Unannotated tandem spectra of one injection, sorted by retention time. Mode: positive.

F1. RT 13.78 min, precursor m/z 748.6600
738.8563 : 148 | 731.4967 : 192 | 730.5612 : 119 | 729.1609 : 81 | 711.3391 : 74 | 703.2123 : 69 | 545.0571 : 64 | 397.2035 : 98 | 396.3634 : 61 | 395.2369 : 979 | 394.0059 : 999 | 392.1743 : 55 | 377.1723 : 520 | 376.3156 : 381 | 375.6884 : 92 | 357.1978 : 128 | 293.0626 : 177 | 292.2590 : 195

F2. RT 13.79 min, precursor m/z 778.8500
761.0687 : 89 | 760.1571 : 999 | 744.1956 : 179 | 742.1624 : 239 | 693.7921 : 177 | 634.5519 : 98 | 608.1333 : 172 | 605.8004 : 162 | 594.1139 : 135 | 539.7993 : 142 | 537.4598 : 121 | 522.0533 : 104 | 408.4202 : 127 | 407.3904 : 210 | 398.2116 : 96 | 394.1299 : 144 | 389.1700 : 86 | 376.8747 : 204

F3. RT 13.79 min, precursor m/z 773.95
754.9230 : 405 | 645.3466 : 146 | 589.3600 : 151 | 567.0945 : 165 | 561.5417 : 311 | 536.9277 : 256 | 536.3219 : 565 | 535.1912 : 795 | 534.5240 : 656 | 533.0148 : 999 | 422.1420 : 263 | 416.3966 : 262 | 402.0587 : 418 | 400.2991 : 579 | 399.6690 : 207 | 398.4159 : 252 | 396.1628 : 209 | 294.1214 : 145

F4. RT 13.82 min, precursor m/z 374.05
356.2805 : 999 | 355.1355 : 193 | 338.1656 : 111 | 337.0542 : 172 | 336.2114 : 120 | 327.7934 : 67 | 326.7667 : 62 | 277.2030 : 721 | 276.1407 : 121 | 259.1407 : 339 | 228.1501 : 48 | 211.2672 : 79 | 210.2126 : 103 | 201.0333 : 74 | 199.9656 : 214 | 193.0701 : 51 | 117.1510 : 110 | 116.0179 : 408

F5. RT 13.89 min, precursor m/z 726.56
708.2030 : 199 | 707.1608 : 560 | 691.4844 : 405 | 683.2109 : 201 | 682.1633 : 999 | 680.9567 : 833 | 639.0028 : 194 | 637.2971 : 341 | 613.2371 : 224 | 601.1663 : 335 | 593.9161 : 186 | 505.4293 : 277 | 461.4175 : 182 | 423.1268 : 145 | 391.2927 : 177 | 347.2436 : 157 | 338.3947 : 237 | 289.9888 : 187

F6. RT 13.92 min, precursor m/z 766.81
395.1881 : 896 | 394.0850 : 999 | 377.3032 : 40 | 376.2490 : 38 | 293.2625 : 74 | 292.1417 : 131 | 275.1893 : 24 | 274.1652 : 49

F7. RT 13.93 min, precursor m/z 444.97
425.9570 : 531 | 424.2394 : 97 | 416.2372 : 169 | 408.2904 : 169 | 394.1947 : 93 | 392.9003 : 184 | 368.1418 : 131 | 359.1594 : 92 | 340.0325 : 80 | 335.9768 : 179 | 319.1882 : 118 | 317.9017 : 97 | 302.1973 : 999 | 273.2058 : 84 | 247.1796 : 97 | 232.1851 : 121 | 212.8163 : 107 | 192.9374 : 91

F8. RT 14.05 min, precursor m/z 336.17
318.0244 : 49 | 308.3271 : 21 | 292.3555 : 25 | 290.0102 : 135 | 280.1462 : 43 | 272.2740 : 25 | 224.0222 : 82 | 222.2244 : 38 | 195.2255 : 318 | 193.1355 : 999 | 172.0832 : 20 | 116.1271 : 65 | 114.0562 : 26 | 110.9961 : 38

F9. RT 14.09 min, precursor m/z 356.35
339.1650 : 45 | 338.1446 : 95 | 324.3708 : 515 | 322.2938 : 83 | 254.0708 : 159 | 253.1554 : 99 | 252.2063 : 41 | 224.9853 : 410 | 224.0573 : 357 | 223.1283 : 227 | 210.1346 : 999 | 209.0778 : 856 | 208.1303 : 522 | 194.2182 : 66 | 193.2198 : 93 | 173.1134 : 64 | 172.0799 : 93 | 171.0123 : 85

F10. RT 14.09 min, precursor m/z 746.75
728.1973 : 999 | 723.7874 : 265 | 703.5151 : 345 | 702.4150 : 401 | 690.9196 : 290 | 629.1501 : 520 | 613.1630 : 428 | 597.7139 : 233 | 587.5834 : 325 | 563.3329 : 812 | 561.2640 : 206 | 522.0594 : 409 | 514.5778 : 971 | 508.1865 : 345 | 492.0583 : 376 | 490.7121 : 262 | 464.4540 : 231 | 353.0555 : 326

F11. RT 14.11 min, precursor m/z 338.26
320.1198 : 999 | 292.2062 : 738 | 252.2861 : 27 | 240.0526 : 92 | 223.1679 : 166 | 216.1165 : 36 | 210.0008 : 23 | 205.2326 : 41 | 198.0014 : 228 | 179.1817 : 37 | 177.1956 : 41 | 172.1337 : 56 | 170.1381 : 80 | 167.1675 : 187 | 154.1025 : 47 | 116.0388 : 681 | 114.1097 : 88

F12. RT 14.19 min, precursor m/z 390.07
373.1440 : 37 | 372.1278 : 191 | 371.1759 : 79 | 362.1167 : 44 | 354.0050 : 30 | 348.0390 : 49 | 346.1608 : 67 | 293.0912 : 999 | 275.2699 : 67 | 274.0690 : 35 | 246.2114 : 26 | 218.9732 : 54 | 201.2270 : 25 | 194.1685 : 326 | 138.1105 : 29 | 116.0944 : 45

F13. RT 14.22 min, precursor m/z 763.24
745.4309 : 999 | 744.4352 : 435 | 743.4635 : 295 | 727.4701 : 919 | 725.8936 : 210 | 630.1239 : 375 | 618.9614 : 166 | 584.2670 : 273 | 561.1492 : 272 | 509.0224 : 174 | 507.1286 : 363 | 491.4501 : 342 | 393.9355 : 778 | 392.2318 : 356 | 391.1196 : 930 | 390.3701 : 788 | 373.9977 : 196 | 372.1252 : 258

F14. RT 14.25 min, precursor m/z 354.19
336.1968 : 92 | 322.2645 : 289 | 252.1029 : 107 | 240.0316 : 37 | 223.0085 : 261 | 208.1258 : 999 | 193.1997 : 156 | 171.0258 : 77 | 116.0441 : 36

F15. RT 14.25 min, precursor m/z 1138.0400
782.6398 : 159 | 781.1132 : 112 | 766.3978 : 94 | 765.7604 : 639 | 764.8170 : 520 | 748.2288 : 999 | 747.4624 : 410 | 746.4698 : 146 | 739.4896 : 132 | 729.5450 : 698 | 712.1855 : 237 | 622.7499 : 103 | 616.1780 : 110 | 564.3650 : 125 | 563.1887 : 78 | 510.6172 : 96 | 491.2670 : 88 | 437.3231 : 109

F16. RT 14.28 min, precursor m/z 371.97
354.2220 : 177 | 335.8803 : 99 | 325.9468 : 36 | 290.0354 : 49 | 275.2408 : 230 | 258.3258 : 35 | 244.1755 : 35 | 240.0928 : 999 | 239.0809 : 68 | 200.0353 : 471 | 193.1851 : 429 | 186.1788 : 24 | 116.1104 : 536

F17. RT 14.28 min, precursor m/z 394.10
376.1285 : 403 | 359.1214 : 123 | 358.3510 : 96 | 292.0618 : 999 | 279.1586 : 22 | 274.2123 : 31 | 263.0284 : 22 | 244.1716 : 27 | 192.9807 : 218 | 138.0786 : 26

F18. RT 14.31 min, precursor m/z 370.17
353.4348 : 99 | 352.1381 : 999 | 350.9111 : 85 | 342.3688 : 30 | 336.1583 : 451 | 335.1467 : 40 | 333.9050 : 91 | 297.3026 : 62 | 242.1310 : 56 | 227.1674 : 38 | 222.8407 : 112 | 220.2715 : 33 | 200.2327 : 34 | 193.2479 : 118 | 181.1476 : 56 | 171.1693 : 34 | 116.0814 : 137 | 113.9762 : 49

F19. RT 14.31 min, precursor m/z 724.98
707.5941 : 347 | 681.1506 : 999 | 680.1218 : 254 | 672.2222 : 57 | 637.4521 : 525 | 636.7037 : 73 | 635.1621 : 354 | 634.2421 : 60 | 609.4879 : 76 | 559.8790 : 165 | 509.7609 : 156 | 505.1275 : 170 | 475.2592 : 56 | 461.0379 : 92 | 412.2798 : 117 | 388.1967 : 66 | 373.1367 : 54 | 372.1890 : 238

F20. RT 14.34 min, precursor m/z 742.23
723.8038 : 999 | 713.2083 : 460 | 683.5010 : 458 | 666.7677 : 380 | 635.2178 : 370 | 626.1741 : 739 | 597.2539 : 186 | 561.4280 : 150 | 505.3761 : 287 | 483.9542 : 323 | 420.7672 : 229 | 398.9658 : 247 | 388.2324 : 417 | 374.3713 : 735 | 372.1530 : 213 | 336.2631 : 221 | 317.9409 : 194 | 294.3615 : 152

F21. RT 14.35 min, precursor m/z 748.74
730.1460 : 52 | 729.2261 : 41 | 601.2020 : 28 | 565.1927 : 50 | 563.4814 : 56 | 546.1363 : 27 | 395.2719 : 845 | 394.2266 : 999 | 393.4830 : 222 | 392.1395 : 39 | 379.2646 : 99 | 378.2242 : 165 | 377.2195 : 455 | 376.1232 : 587 | 359.1246 : 37 | 293.3068 : 28 | 291.7075 : 44 | 274.1705 : 57

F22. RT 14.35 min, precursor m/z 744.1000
726.2850 : 81 | 725.2997 : 168 | 561.0460 : 27 | 560.3120 : 22 | 452.1944 : 22 | 405.8603 : 24 | 405.1992 : 22 | 393.9942 : 24 | 392.4161 : 172 | 390.0170 : 87 | 376.4112 : 24 | 374.8384 : 23 | 374.2186 : 999 | 372.2481 : 963 | 356.2432 : 76 | 344.4245 : 28 | 277.1292 : 33 | 275.0642 : 41

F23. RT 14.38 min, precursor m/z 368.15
350.1784 : 419 | 340.0123 : 98 | 334.0610 : 80 | 321.7820 : 309 | 308.2979 : 132 | 256.0388 : 999 | 234.8794 : 103 | 228.0022 : 68 | 226.0540 : 473 | 225.0249 : 815 | 221.9996 : 167 | 221.2245 : 96 | 216.1626 : 209 | 210.0685 : 305 | 180.0843 : 72 | 163.0680 : 115 | 141.0042 : 76 | 116.1229 : 581

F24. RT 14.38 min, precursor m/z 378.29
360.3243 : 999 | 342.1635 : 74 | 332.1524 : 24 | 281.1762 : 619 | 263.0827 : 397 | 245.0309 : 149 | 194.1309 : 219 | 138.0379 : 851

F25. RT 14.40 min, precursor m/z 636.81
619.4794 : 648 | 618.4750 : 939 | 617.8239 : 617 | 608.0259 : 304 | 553.5078 : 311 | 535.1299 : 643 | 522.3121 : 487 | 521.6508 : 289 | 520.4438 : 999 | 504.3088 : 696 | 469.4464 : 563 | 433.7755 : 325 | 406.7742 : 444 | 354.3574 : 924 | 337.1883 : 741 | 335.7287 : 282 | 252.1088 : 395 | 193.2441 : 285

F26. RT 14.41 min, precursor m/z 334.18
316.3277 : 20 | 288.1805 : 107 | 219.1044 : 157 | 205.0728 : 25 | 193.1334 : 687 | 191.2397 : 999 | 123.1207 : 46 | 116.1410 : 84 | 114.0429 : 24

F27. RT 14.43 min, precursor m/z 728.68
711.1508 : 37 | 709.9398 : 41 | 691.8785 : 31 | 616.4329 : 28 | 613.9264 : 43 | 581.3889 : 51 | 545.3073 : 23 | 525.6569 : 20 | 484.5623 : 35 | 376.2538 : 76 | 375.2223 : 925 | 374.2509 : 999 | 373.3120 : 236 | 372.2583 : 363 | 357.4165 : 100 | 356.4318 : 29 | 277.2292 : 47 | 275.1236 : 23

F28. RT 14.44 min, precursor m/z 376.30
366.1264 : 24 | 358.2081 : 999 | 357.2992 : 382 | 279.0402 : 161 | 261.0762 : 263 | 234.9739 : 42 | 138.0413 : 905

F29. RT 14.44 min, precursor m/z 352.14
334.0726 : 999 | 332.9266 : 686 | 319.9210 : 637 | 306.3150 : 342 | 304.6832 : 98 | 291.9542 : 739 | 291.3303 : 171 | 240.3009 : 140 | 237.1519 : 412 | 223.1926 : 518 | 219.1099 : 169 | 212.0280 : 168 | 209.1448 : 118 | 193.1809 : 97 | 167.0605 : 73 | 130.0395 : 517 | 128.1604 : 152 | 116.1100 : 156

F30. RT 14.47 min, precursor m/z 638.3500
620.0060 : 999 | 619.1519 : 196 | 603.9845 : 34 | 523.0286 : 24 | 493.5246 : 38 | 466.4202 : 26 | 436.5172 : 24 | 412.5023 : 22 | 355.2146 : 380 | 354.0497 : 182 | 338.2071 : 40 | 337.1828 : 81 | 336.1092 : 96 | 285.0837 : 34 | 270.0664 : 22 | 266.0168 : 39 | 224.0633 : 32 | 193.2308 : 51

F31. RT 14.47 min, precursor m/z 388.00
370.0831 : 663 | 368.8429 : 149 | 360.2938 : 183 | 352.2588 : 555 | 342.0731 : 349 | 335.9824 : 184 | 272.2625 : 268 | 260.8599 : 150 | 256.2717 : 237 | 254.1475 : 280 | 244.2728 : 131 | 242.9769 : 660 | 242.0934 : 701 | 241.1454 : 111 | 226.0924 : 999 | 208.1359 : 113 | 200.1243 : 467 | 171.0037 : 512

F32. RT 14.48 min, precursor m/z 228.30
211.1183 : 751 | 210.1837 : 710 | 193.0681 : 999 | 175.0933 : 517 | 151.0043 : 53 | 147.1065 : 28 | 97.0531 : 39

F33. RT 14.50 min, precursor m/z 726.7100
683.5781 : 26 | 655.6884 : 25 | 651.6294 : 22 | 593.3164 : 26 | 526.5859 : 23 | 525.5586 : 24 | 489.7391 : 48 | 482.5013 : 21 | 395.0516 : 22 | 380.0062 : 32 | 375.3560 : 587 | 374.2517 : 999 | 373.2040 : 308 | 372.2181 : 391 | 356.0361 : 75 | 338.2694 : 22 | 276.9938 : 24

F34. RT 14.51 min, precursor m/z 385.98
368.0226 : 398 | 366.9675 : 65 | 351.3295 : 60 | 340.1769 : 192 | 308.1776 : 50 | 283.9973 : 48 | 276.3262 : 60 | 260.1161 : 225 | 242.0210 : 999 | 236.0525 : 78 | 224.0595 : 130 | 223.2692 : 80 | 216.0627 : 68 | 207.2310 : 78 | 198.0810 : 138 | 196.0724 : 164 | 153.9335 : 131 | 114.0283 : 132

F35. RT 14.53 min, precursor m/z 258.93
241.2990 : 999 | 240.2260 : 733 | 235.9378 : 190 | 231.2288 : 305 | 229.9807 : 618 | 222.2289 : 403 | 201.8668 : 106 | 201.0252 : 730 | 187.1522 : 167 | 174.0794 : 135 | 164.9632 : 276 | 143.1783 : 136 | 125.9762 : 214

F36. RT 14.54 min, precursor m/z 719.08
701.0295 : 999 | 683.6165 : 324 | 675.2417 : 285 | 654.2787 : 344 | 651.4409 : 216 | 640.4167 : 349 | 605.1594 : 302 | 604.3320 : 817 | 539.0454 : 265 | 526.3270 : 168 | 489.1928 : 236 | 461.0156 : 186 | 458.2791 : 159 | 432.0586 : 133 | 404.2675 : 173 | 403.4074 : 355 | 394.0191 : 338 | 384.7772 : 151

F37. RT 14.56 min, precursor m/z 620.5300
602.3103 : 749 | 591.8379 : 310 | 586.6423 : 247 | 576.8007 : 607 | 561.4760 : 139 | 524.4231 : 273 | 505.1188 : 353 | 484.0394 : 217 | 470.1179 : 151 | 461.2373 : 218 | 458.1820 : 755 | 441.9068 : 135 | 440.2350 : 999 | 420.3911 : 145 | 336.3276 : 277 | 267.1655 : 205 | 252.8247 : 177 | 207.1822 : 252

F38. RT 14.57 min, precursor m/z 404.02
386.3720 : 291 | 376.2225 : 174 | 372.2296 : 999 | 368.1955 : 64 | 360.1015 : 253 | 358.9591 : 48 | 350.1442 : 126 | 340.9630 : 200 | 334.2042 : 56 | 300.1893 : 93 | 290.2240 : 125 | 282.9822 : 53 | 243.9121 : 44 | 239.7969 : 143 | 207.9720 : 68 | 206.1714 : 100 | 202.0717 : 94 | 166.9305 : 45

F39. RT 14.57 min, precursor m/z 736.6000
718.9760 : 999 | 700.3178 : 521 | 695.0611 : 228 | 693.2148 : 172 | 691.0792 : 641 | 646.2328 : 490 | 620.2415 : 667 | 599.6821 : 112 | 539.6003 : 235 | 536.3479 : 234 | 480.4034 : 599 | 400.7746 : 208 | 395.1339 : 342 | 394.2610 : 431 | 387.2673 : 105 | 385.2935 : 112 | 372.9984 : 127 | 232.8034 : 103

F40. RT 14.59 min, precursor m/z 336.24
317.9421 : 51 | 290.0501 : 171 | 195.1651 : 22 | 193.1211 : 999 | 116.1099 : 111

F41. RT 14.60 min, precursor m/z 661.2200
643.3224 : 129 | 642.2351 : 86 | 641.5481 : 66 | 574.6555 : 201 | 547.2455 : 99 | 546.4071 : 76 | 529.2716 : 60 | 394.1751 : 244 | 378.2046 : 999 | 377.1014 : 70 | 376.1719 : 955 | 360.3281 : 164 | 359.1788 : 174 | 358.1738 : 121 | 308.2170 : 790 | 306.1725 : 361 | 292.1886 : 142 | 290.1951 : 518

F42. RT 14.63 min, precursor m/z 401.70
393.6956 : 247 | 390.8041 : 268 | 383.2312 : 710 | 359.1700 : 474 | 358.2909 : 999 | 356.1455 : 353 | 355.2020 : 230 | 342.2607 : 512 | 324.8449 : 354 | 303.0773 : 339 | 302.0010 : 229 | 266.9676 : 401 | 257.2487 : 539 | 239.2372 : 245 | 163.1392 : 370 | 160.1993 : 819 | 158.1994 : 210 | 151.1038 : 359

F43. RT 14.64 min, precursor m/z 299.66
282.2651 : 999 | 270.9950 : 113 | 268.9411 : 115 | 264.8065 : 54 | 253.0527 : 866 | 244.2225 : 178 | 242.1362 : 914 | 241.0077 : 281 | 238.2978 : 257 | 212.1123 : 477 | 199.2127 : 930 | 186.2246 : 69 | 181.8693 : 528 | 169.0919 : 234 | 153.1903 : 93 | 143.1471 : 182 | 99.8685 : 378

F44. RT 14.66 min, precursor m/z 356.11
338.1848 : 640 | 337.4185 : 244 | 323.2972 : 179 | 321.2418 : 230 | 320.1527 : 149 | 244.1325 : 276 | 241.0094 : 195 | 226.0743 : 222 | 224.0201 : 211 | 223.0289 : 999 | 222.0263 : 306 | 209.1485 : 538 | 208.2586 : 323 | 200.0722 : 782 | 195.2520 : 443 | 194.2410 : 336 | 116.0578 : 786 | 114.1156 : 185

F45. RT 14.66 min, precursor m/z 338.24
320.0975 : 999 | 292.1326 : 725 | 291.2330 : 67 | 240.1542 : 66 | 223.0493 : 219 | 210.1491 : 261 | 205.0987 : 49 | 198.1143 : 206 | 197.0556 : 43 | 195.2016 : 65 | 194.2171 : 75 | 193.2337 : 51 | 172.1385 : 54 | 170.0250 : 68 | 167.1544 : 156 | 154.0675 : 48 | 116.0300 : 619 | 114.1368 : 64

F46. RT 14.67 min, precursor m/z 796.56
778.5051 : 395 | 776.6447 : 342 | 767.5394 : 370 | 752.4293 : 398 | 726.2341 : 407 | 706.2439 : 757 | 701.0101 : 628 | 623.8966 : 818 | 573.0946 : 495 | 538.7615 : 367 | 530.4408 : 636 | 516.9771 : 339 | 488.4214 : 522 | 454.4890 : 394 | 426.3170 : 999 | 363.2032 : 498 | 352.3630 : 339 | 325.1406 : 441

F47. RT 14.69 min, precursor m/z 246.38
235.2648 : 329 | 229.2543 : 999 | 227.8553 : 306 | 219.8207 : 237 | 186.9538 : 568 | 176.9130 : 296 | 163.8214 : 146 | 161.0395 : 269 | 136.1664 : 635 | 116.0762 : 237

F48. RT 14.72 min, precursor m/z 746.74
729.2236 : 60 | 647.4504 : 42 | 633.2950 : 39 | 509.9552 : 68 | 508.0500 : 40 | 507.2575 : 36 | 398.3087 : 45 | 396.9875 : 48 | 396.2811 : 118 | 395.3041 : 126 | 394.2458 : 495 | 390.1996 : 48 | 375.1989 : 893 | 374.1249 : 999 | 372.2879 : 225 | 275.1681 : 62 | 259.1682 : 69 | 234.2104 : 49

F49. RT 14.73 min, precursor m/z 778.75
760.2277 : 999 | 759.4294 : 311 | 742.8872 : 522 | 741.7328 : 379 | 732.2686 : 364 | 689.0386 : 250 | 607.0156 : 330 | 589.9600 : 339 | 533.4025 : 183 | 490.2993 : 234 | 449.7984 : 188 | 428.2680 : 201 | 407.8559 : 342 | 407.0522 : 769 | 405.3008 : 200 | 394.9463 : 699 | 393.9542 : 559 | 377.3699 : 186

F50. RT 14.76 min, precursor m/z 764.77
747.4142 : 67 | 729.2346 : 55 | 650.2810 : 49 | 610.1637 : 42 | 582.2853 : 75 | 581.3051 : 79 | 565.4779 : 67 | 564.1721 : 50 | 547.0704 : 58 | 531.2168 : 55 | 508.1969 : 37 | 412.1437 : 38 | 398.1423 : 53 | 395.3365 : 99 | 394.3083 : 999 | 393.2962 : 160 | 392.0480 : 183 | 372.1879 : 250

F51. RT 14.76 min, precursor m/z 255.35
205.1240 : 138 | 142.9093 : 80 | 127.0769 : 72 | 125.0253 : 999 | 113.0359 : 183 | 97.1151 : 90 | 95.1062 : 39

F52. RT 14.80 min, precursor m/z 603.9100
586.0323 : 999 | 585.0443 : 581 | 537.7888 : 671 | 533.7762 : 232 | 489.3063 : 473 | 488.2296 : 421 | 469.9087 : 194 | 462.9821 : 238 | 459.3983 : 165 | 458.0923 : 251 | 417.3123 : 318 | 361.2882 : 179 | 360.3078 : 415 | 336.3947 : 220 | 319.2129 : 150 | 292.2852 : 194 | 287.1720 : 340 | 235.9870 : 147

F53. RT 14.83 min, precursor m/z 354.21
337.0675 : 56 | 336.0552 : 999 | 322.2015 : 35 | 320.2258 : 65 | 308.1729 : 39 | 238.1313 : 31 | 223.1875 : 24 | 222.0673 : 168 | 208.0844 : 65 | 199.9836 : 27 | 193.1329 : 204 | 177.1560 : 28 | 171.0435 : 69 | 170.0436 : 26 | 116.0568 : 180

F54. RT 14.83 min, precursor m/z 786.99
753.7633 : 94 | 751.5676 : 39 | 714.5829 : 48 | 699.0524 : 36 | 654.6996 : 36 | 589.8915 : 44 | 587.3633 : 100 | 586.2125 : 86 | 535.2170 : 53 | 498.9077 : 49 | 430.2841 : 59 | 416.1255 : 999 | 415.1943 : 135 | 414.2310 : 41 | 398.1805 : 260 | 394.1444 : 481 | 385.3425 : 99 | 300.0306 : 77

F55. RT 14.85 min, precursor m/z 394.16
377.0750 : 83 | 376.2047 : 342 | 360.1286 : 29 | 359.1207 : 22 | 358.2435 : 66 | 292.1614 : 129 | 279.0975 : 74 | 278.0799 : 999 | 248.2338 : 33 | 222.0430 : 29 | 194.1190 : 46 | 192.9662 : 395 | 138.0842 : 48 | 136.0047 : 25

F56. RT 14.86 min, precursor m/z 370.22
352.2365 : 664 | 336.1220 : 92 | 333.6694 : 132 | 324.2260 : 130 | 310.0586 : 84 | 291.9940 : 81 | 242.1824 : 999 | 240.1689 : 78 | 237.1799 : 137 | 227.1576 : 96 | 224.1443 : 299 | 207.9158 : 100 | 200.1142 : 514 | 193.1476 : 214 | 191.1893 : 84 | 170.9268 : 88 | 154.1626 : 189 | 115.9766 : 207

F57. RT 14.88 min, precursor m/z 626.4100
608.3179 : 332 | 529.3038 : 999 | 511.4432 : 74 | 493.3580 : 53 | 480.3117 : 990 | 467.3571 : 170 | 462.3736 : 66 | 455.3261 : 340 | 383.4349 : 52 | 309.2452 : 26

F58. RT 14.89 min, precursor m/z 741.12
723.1823 : 109 | 722.2380 : 124 | 697.8510 : 127 | 649.2828 : 106 | 642.4169 : 188 | 577.1933 : 98 | 558.9548 : 130 | 514.2023 : 105 | 414.1458 : 163 | 401.2086 : 80 | 392.3856 : 128 | 390.0610 : 999 | 386.3942 : 112 | 374.0759 : 446 | 370.8176 : 150 | 368.2997 : 134 | 356.1678 : 114 | 302.2386 : 159

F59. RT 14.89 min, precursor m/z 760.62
743.1448 : 450 | 742.0212 : 840 | 740.8102 : 257 | 606.9244 : 947 | 589.3713 : 266 | 579.3672 : 801 | 578.7529 : 347 | 577.9970 : 542 | 569.4771 : 271 | 522.0182 : 256 | 425.0616 : 244 | 408.3293 : 344 | 394.9040 : 495 | 393.3738 : 234 | 391.0881 : 358 | 390.1239 : 999 | 389.1993 : 370 | 388.2542 : 507

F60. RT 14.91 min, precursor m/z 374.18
356.1465 : 726 | 355.1071 : 481 | 354.2720 : 95 | 340.2462 : 666 | 339.1663 : 764 | 338.1560 : 130 | 277.1995 : 197 | 259.0255 : 999 | 257.1271 : 67 | 227.0614 : 61 | 226.0698 : 80 | 211.2600 : 53 | 210.0841 : 48 | 194.2289 : 82 | 192.0703 : 82 | 137.9975 : 72 | 116.0230 : 65 | 114.0567 : 57

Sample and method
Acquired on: LTQ Advantage Max spectrometer
Method: LTQ Advantage Max
Run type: standard
Project: Cyanobacteria, secondary metabolites
